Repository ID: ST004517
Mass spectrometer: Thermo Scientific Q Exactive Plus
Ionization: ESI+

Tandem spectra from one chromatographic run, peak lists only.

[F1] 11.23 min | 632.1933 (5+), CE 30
strong (>30%): 221.139 628.790 628.991
medium (5-30%): 219.123 221.640 228.128 229.652 235.118 239.149 243.152 251.665 265.165 273.678 283.176 309.191 327.201 353.218 371.227 415.254 625.386 625.583 625.788 625.991 628.589 629.188 629.388 632.196 748.126

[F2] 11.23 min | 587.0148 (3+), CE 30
strong (>30%): 133.086 193.050 237.076
medium (5-30%): 149.023 177.112 194.053 199.125 221.138 238.079 281.102 325.128 744.957 753.472 753.974
weak (<5%): 124.081 131.070 155.099 176.076 229.652 243.152 251.665 273.678 369.155 581.340 581.673 745.463 754.474 775.485

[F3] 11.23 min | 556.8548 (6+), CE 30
strong (>30%): 237.076 243.152 265.165 551.180
medium (5-30%): 229.652 243.653 251.665 273.678 281.101 283.175 285.516 295.691 300.191 309.191 325.128 327.201 353.216 397.243 415.255 516.635 547.334 551.011 551.347 551.514 608.385 635.389 652.410 709.447

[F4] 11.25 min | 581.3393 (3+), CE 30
strong (>30%): 133.086 193.049 237.076
medium (5-30%): 124.081 149.023 177.112 194.053 199.125 221.138 238.079 243.151 281.102
weak (<5%): 131.070 134.089 146.093 155.099 207.639 229.652 251.664 265.164 273.679 283.175 325.129 369.154 744.955 745.462 753.471 753.972

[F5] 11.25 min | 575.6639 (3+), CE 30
strong (>30%): 133.086 177.112 193.050 237.076
medium (5-30%): 124.081 131.070 146.094 149.023 155.099 168.107 199.125 207.638 221.139 229.652 238.079 243.152 251.665 265.165 281.102 283.174
weak (<5%): 134.089 175.097 194.053 199.627 221.641 270.840 325.128 369.155

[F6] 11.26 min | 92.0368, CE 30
strong (>30%): 52.019 89.002
medium (5-30%): 59.931

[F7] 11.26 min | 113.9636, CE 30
strong (>30%): 67.832 97.422
medium (5-30%): 58.901 62.628 76.813 84.870 97.429

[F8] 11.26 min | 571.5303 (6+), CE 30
strong (>30%): 237.076 243.152 265.165
medium (5-30%): 238.079 243.654 251.665 273.678 281.102 283.176 295.691 309.192 317.705 325.129 327.202 353.217 371.229 397.243 415.255 531.310 565.857 566.023 566.190 568.695 568.864 652.415 679.415 723.444 731.459

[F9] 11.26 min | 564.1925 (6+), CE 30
strong (>30%): 243.152 251.665 265.165 273.678 283.176 327.201 547.331
medium (5-30%): 237.076 243.653 256.164 270.840 285.515 285.851 295.691 300.191 309.191 317.704 353.218 371.227 397.244 415.254 459.281 558.520 558.684 558.847 561.523 635.385 679.411

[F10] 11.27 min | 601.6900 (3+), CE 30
strong (>30%): 133.086 193.050 237.076
medium (5-30%): 149.023 177.112 199.125 221.139 238.079 281.102 596.015 775.485 775.986
weak (<5%): 124.081 131.070 155.099 194.053 229.652 243.151 251.665 273.678 325.128 369.155 596.349 601.691 766.972 767.471 776.489 797.502

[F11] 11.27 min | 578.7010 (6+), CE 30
strong (>30%): 243.151 251.664 265.165 283.174 309.191 353.218 573.194 573.360 576.030 635.388
medium (5-30%): 270.840 273.679 285.516 295.691 327.201 371.228 397.243 503.307 547.333 573.523 576.196 576.365 591.359 652.412 661.413 679.416 696.438 740.466

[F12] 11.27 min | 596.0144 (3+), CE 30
strong (>30%): 133.086 193.049 237.076
medium (5-30%): 124.081 149.023 177.112 199.125 221.138 238.079 243.152 251.665 281.102 345.181 470.265 471.267 775.485 775.987
weak (<5%): 131.070 146.094 155.099 194.053 229.652 265.165 273.678 283.175 325.128 346.184 369.154

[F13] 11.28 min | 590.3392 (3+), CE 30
strong (>30%): 133.086 177.112 193.049 221.139 237.076
medium (5-30%): 124.081 131.070 134.089 146.094 149.023 155.099 168.107 175.096 199.125 229.652 238.079 243.152 251.664 265.165 281.102 283.175 325.129
weak (<5%): 176.075 190.120 270.840 273.678 295.691 327.202

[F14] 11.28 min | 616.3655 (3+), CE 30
strong (>30%): 133.086 193.050 237.076
medium (5-30%): 149.023 177.112 194.053 199.125 221.138 229.652 238.079 281.102 610.691 611.024 797.498 797.999
weak (<5%): 131.070 155.099 175.096 243.151 251.665 273.678 325.128 369.155 611.359 616.368 788.985 789.486 798.500

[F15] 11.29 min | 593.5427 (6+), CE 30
strong (>30%): 251.665 265.165 270.841 273.678 283.175 300.191 309.191 317.704 327.201 344.173 344.222 353.217 371.226 397.243 415.253 587.706 587.868 588.035 588.200 590.708 590.873 591.035 591.362 652.409 679.415 696.438 740.465 784.490

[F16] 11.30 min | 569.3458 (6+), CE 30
strong (>30%): 237.076 243.152 265.165 283.175
medium (5-30%): 235.118 238.079 239.149 243.654 251.664 256.163 273.677 279.841 281.102 285.516 295.691 309.191 325.129 327.202 353.215 369.155 371.227 415.255 441.271 459.280 503.307 591.358 635.388 723.430

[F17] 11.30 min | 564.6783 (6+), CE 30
strong (>30%): 237.076 243.151 251.664 265.165 283.175 327.203 547.332
medium (5-30%): 239.149 243.654 250.140 250.491 256.165 273.677 279.145 281.101 295.691 309.190 317.703 325.130 353.217 371.227 397.245 415.254 441.270 459.278 591.362 679.417 767.461

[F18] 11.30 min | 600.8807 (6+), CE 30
strong (>30%): 251.664 265.165 273.678 281.102 283.176 295.692 300.191 309.191 317.704 325.128 327.201 353.218 371.228 397.244 415.255 595.044 595.208 595.373 595.536 596.016 596.352 597.882 598.045 598.209 598.376 679.417 696.437 775.485

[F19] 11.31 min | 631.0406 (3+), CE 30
strong (>30%): 133.086 193.049 237.076
medium (5-30%): 149.023 177.112 194.053 199.125 221.139 238.079 281.102 325.128 625.366 625.700 631.041 819.511 820.011
weak (<5%): 131.070 155.099 229.652 243.151 251.665 273.678 369.155 619.363 626.035 810.997 811.498 820.512

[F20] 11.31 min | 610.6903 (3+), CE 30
strong (>30%): 133.086 177.112 193.050 237.076
medium (5-30%): 131.070 146.094 149.023 155.099 168.107 175.096 194.053 199.125 207.639 221.139 229.652 238.079 243.152 251.665 265.165 273.678 281.102 283.175 325.129
weak (<5%): 134.089 178.115 190.120 221.640 327.201

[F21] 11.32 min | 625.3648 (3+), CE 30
strong (>30%): 133.086 177.112 193.050 237.076
medium (5-30%): 131.070 146.094 149.023 155.099 168.107 175.096 199.125 207.638 221.139 229.652 238.079 243.152 251.665 265.165 281.102 283.174 325.129 369.155 819.511
weak (<5%): 134.089 221.640 273.678 295.691 820.008

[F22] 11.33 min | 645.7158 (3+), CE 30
strong (>30%): 133.086 193.050 237.076
medium (5-30%): 149.023 177.112 199.125 221.139 238.079 281.102 325.129 640.042 640.377 645.717 841.524 842.026
weak (<5%): 146.094 155.099 180.102 194.053 229.652 243.152 251.665 273.678 369.155 634.037 640.711 833.012 842.529

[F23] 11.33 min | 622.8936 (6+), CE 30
strong (>30%): 265.165 273.678 283.175 300.190 309.192 327.201 353.218 397.243 617.220 617.383 619.893 620.059 620.225 620.390 622.900 696.436
medium (5-30%): 270.841 285.516 295.691 371.227 415.253 503.309 617.065 617.549 617.884 620.722 679.411 723.445

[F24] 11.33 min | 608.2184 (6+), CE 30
strong (>30%): 251.665 256.165 265.165 273.678 283.175 285.517 309.191 327.202 339.718 353.218 415.255 459.282 591.359 602.545 605.382 605.551
medium (5-30%): 270.840 287.177 291.171 300.192 314.868 371.229 397.243 503.309 602.375 605.718 635.388 784.490

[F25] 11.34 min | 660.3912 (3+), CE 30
strong (>30%): 193.050 237.076
medium (5-30%): 149.024 177.112 194.053 199.125 221.139 229.652 238.079 251.665 281.102 325.129 369.155 654.717 655.052 660.394 863.538 864.038
weak (<5%): 146.094 155.099 175.097 243.152 265.165 273.678 648.713 855.023 855.526 864.538

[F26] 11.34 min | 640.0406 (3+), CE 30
strong (>30%): 133.086 177.112 193.050 237.076
medium (5-30%): 146.094 149.024 155.099 168.107 175.096 180.102 199.125 207.639 221.139 229.652 238.079 243.152 251.665 265.165 273.678 281.102 283.175 325.129 347.160 369.155
weak (<5%): 134.089 194.053 841.525 842.028

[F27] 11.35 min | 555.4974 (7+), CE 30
strong (>30%): 270.841 273.678 281.102 283.176 285.516 287.176 295.692 300.190 305.865 309.190 317.705 325.129 327.202 328.713 349.892 353.218 369.155 371.227 397.245 415.254 459.281 503.310 547.339 591.360 635.388 696.437 723.440 828.517

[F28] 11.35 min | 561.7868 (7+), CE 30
strong (>30%): 281.103 283.175 309.191 325.128 327.202 369.155 550.976 556.648 556.992
medium (5-30%): 270.840 273.677 285.517 295.691 300.192 317.704 353.217 371.228 397.243 413.180 415.255 459.282 550.644 591.362 635.389 679.415 723.442 740.463 828.517

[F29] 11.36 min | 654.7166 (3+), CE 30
strong (>30%): 177.112 193.050 237.076
medium (5-30%): 146.094 149.023 155.099 168.107 175.097 194.053 199.125 221.139 229.652 238.079 243.152 251.665 265.165 273.678 281.102 283.174 325.129 863.541 864.039
weak (<5%): 190.120 207.639 221.640 270.840 309.190 369.154

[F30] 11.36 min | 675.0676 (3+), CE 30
strong (>30%): 193.050 237.076
medium (5-30%): 149.023 177.112 194.053 199.125 221.139 238.079 243.152 281.102 325.129 669.393 669.727 675.069 885.551 886.052
weak (<5%): 146.094 155.099 176.076 229.652 251.665 265.165 273.678 283.175 369.155 663.722 670.061 886.553

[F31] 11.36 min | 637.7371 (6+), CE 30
strong (>30%): 265.165 273.678 283.175 309.191 327.201 353.218 631.901 632.231 634.901
medium (5-30%): 270.840 281.102 285.516 295.691 314.867 317.705 371.229 397.244 415.255 459.282 547.335 632.068 634.734 635.076 635.390 679.417 696.433 723.445 767.469

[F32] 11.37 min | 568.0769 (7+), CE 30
strong (>30%): 273.678 281.103 283.175 285.516 291.191 295.692 300.192 309.191 325.128 327.203 353.217 371.228 397.245 415.255 459.283 503.307 547.332 696.437
medium (5-30%): 287.178 294.518 300.527 591.362 635.390 652.408 723.441 740.464 767.471 784.491

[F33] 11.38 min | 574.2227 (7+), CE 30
strong (>30%): 281.102 283.176 285.516 287.179 295.692 300.192 309.192 325.129 327.202 335.550 353.218 369.155 371.227 397.245 415.256 459.283 503.306 520.318 547.333 569.358 569.648 591.364 635.389 652.414 679.417 740.463 784.483
medium (5-30%): 723.445

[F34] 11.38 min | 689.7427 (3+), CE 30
strong (>30%): 193.050 237.076
medium (5-30%): 149.023 177.112 199.125 221.139 229.652 238.079 243.152 251.665 281.102 325.129 369.155 684.069 684.401 689.744 907.564 908.065
weak (<5%): 146.094 155.099 175.096 194.053 265.165 273.678 678.064 678.400 684.735 908.568

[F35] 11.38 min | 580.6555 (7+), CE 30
strong (>30%): 281.103 283.175 285.518 300.193 309.191 325.129 327.202 353.218 369.155
medium (5-30%): 295.691 317.703 371.229 397.243 413.180 415.255 457.753 459.282 503.308 547.334 578.081 591.361 635.390 652.411 679.417 696.437 723.442 767.464 784.488

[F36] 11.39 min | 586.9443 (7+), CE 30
strong (>30%): 281.102 283.175 285.516 295.690 309.191 325.129 327.202 353.218 369.156 581.338 581.679
medium (5-30%): 282.106 300.192 317.705 371.228 397.244 413.181 415.254 459.282 503.308 576.000 581.937 582.082 608.384 652.415 679.094 696.436 784.491

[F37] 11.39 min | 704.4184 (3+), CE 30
strong (>30%): 193.050 237.076
medium (5-30%): 149.023 177.112 194.053 199.125 221.139 238.079 281.102 325.129 369.155 698.744 699.078 704.419 929.576 930.078
weak (<5%): 146.094 155.099 175.097 207.638 229.652 243.152 251.665 273.678 413.180 693.074 699.411 930.581

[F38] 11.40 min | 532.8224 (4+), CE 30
strong (>30%): 177.112 193.050 237.076
medium (5-30%): 149.023 155.099 168.107 175.096 176.076 194.053 199.125 221.139 229.652 238.079 243.152 251.664 265.165 281.103 325.129 369.155 413.182 524.778 704.419 704.755
weak (<5%): 283.175 361.685 698.742 699.078 705.087

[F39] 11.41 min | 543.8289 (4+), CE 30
strong (>30%): 177.112 193.050 237.076
medium (5-30%): 155.099 194.053 199.126 221.139 229.652 238.080 243.151 251.665 281.102 325.129 369.155 719.097 719.430 719.767
weak (<5%): 175.097 176.076 221.640 265.164 273.678 283.174 635.061 649.743 713.756 951.588 952.091

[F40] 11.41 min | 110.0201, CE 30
strong (>30%): 97.424
medium (5-30%): 53.083 57.921 84.892 93.561 105.313

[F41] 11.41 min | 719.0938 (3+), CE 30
strong (>30%): 193.049 237.076 719.093
medium (5-30%): 149.023 177.112 199.125 221.138 229.652 238.079 281.102 325.128 369.154 713.419 713.754 951.590 952.090
weak (<5%): 155.099 175.096 194.053 207.639 243.152 251.665 265.164 273.678 413.180 707.414 714.085 952.588

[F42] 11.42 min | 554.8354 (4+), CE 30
strong (>30%): 177.112 193.050 237.076
medium (5-30%): 155.099 194.053 199.125 221.139 229.652 238.079 243.152 251.665 265.165 281.102 325.128 369.155 733.771 734.104 734.438
weak (<5%): 168.107 175.097 176.076 221.640 273.678 283.175 413.182 649.737 728.431 734.774

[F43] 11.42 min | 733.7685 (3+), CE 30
strong (>30%): 193.050 237.076
medium (5-30%): 177.112 194.053 199.125 221.139 238.079 251.665 281.102 325.128 369.155 728.095 728.429 728.763 733.770 973.605 974.103 974.605
weak (<5%): 155.099 175.096 176.076 229.652 243.152 273.678 282.106 722.090 722.425 729.093

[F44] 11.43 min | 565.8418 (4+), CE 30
strong (>30%): 177.112 193.050 237.076
medium (5-30%): 194.053 199.125 221.139 229.652 238.079 243.152 251.665 281.102 325.128 369.155 748.445 748.780 749.114
weak (<5%): 168.107 175.097 176.076 178.115 207.639 265.164 273.678 283.175 561.838 664.414 670.095 749.451

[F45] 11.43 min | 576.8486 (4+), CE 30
strong (>30%): 177.112 193.050 237.076
medium (5-30%): 194.053 199.125 221.139 229.652 238.079 243.152 251.665 265.165 273.678 281.102 325.129 369.155 572.592 572.845 763.121 763.454 763.789
weak (<5%): 168.107 175.097 176.076 221.640 283.175 327.202 413.181 684.766

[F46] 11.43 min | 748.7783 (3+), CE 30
strong (>30%): 193.050 237.076 748.780
medium (5-30%): 177.112 194.053 199.126 221.139 238.079 281.102 325.129 369.155 742.771 743.105 743.440 995.616 996.118
weak (<5%): 155.099 175.096 229.652 243.152 251.665 265.165 273.678 282.106 413.180 736.766 737.100 996.619

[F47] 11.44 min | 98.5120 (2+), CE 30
strong (>30%): 67.916 79.055 81.070
medium (5-30%): 55.055 57.935 65.777 68.868 70.066 71.050 72.937 87.004 88.005 91.148 113.964 131.974 170.496

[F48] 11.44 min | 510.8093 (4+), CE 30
strong (>30%): 149.023 176.076 177.112 193.050 221.139 237.076 281.102 325.129 369.155
medium (5-30%): 155.099 198.089 199.126 220.102 229.652 243.152 273.133 282.106 283.174 295.147 317.160 339.172 361.185 378.881 391.712 408.233 413.180 413.724 435.738

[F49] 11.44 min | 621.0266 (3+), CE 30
strong (>30%): 133.086 177.112 193.050 237.076
medium (5-30%): 131.070 134.089 146.094 149.023 155.099 168.107 175.097 176.076 199.125 221.139 243.151 251.665 265.165 281.102 325.129 369.155 413.182 615.688
weak (<5%): 190.120 198.089 229.652 282.106 283.175 326.132

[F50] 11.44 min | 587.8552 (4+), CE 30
strong (>30%): 177.112 193.050 237.076
medium (5-30%): 194.053 199.125 221.139 229.652 238.079 243.152 251.665 265.165 281.102 325.129 369.155 583.850 778.131
weak (<5%): 168.107 175.096 221.640 273.678 283.175 583.600 584.100 693.764 699.104 699.440 777.799 778.463

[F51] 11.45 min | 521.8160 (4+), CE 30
strong (>30%): 149.024 176.076 177.112 193.050 221.139 237.076 281.102 325.129 369.154
medium (5-30%): 146.094 154.062 155.099 198.088 199.126 220.102 243.151 251.665 282.105 283.175 295.147 317.159 339.173 347.686 369.700 393.556 413.181 422.908 457.208
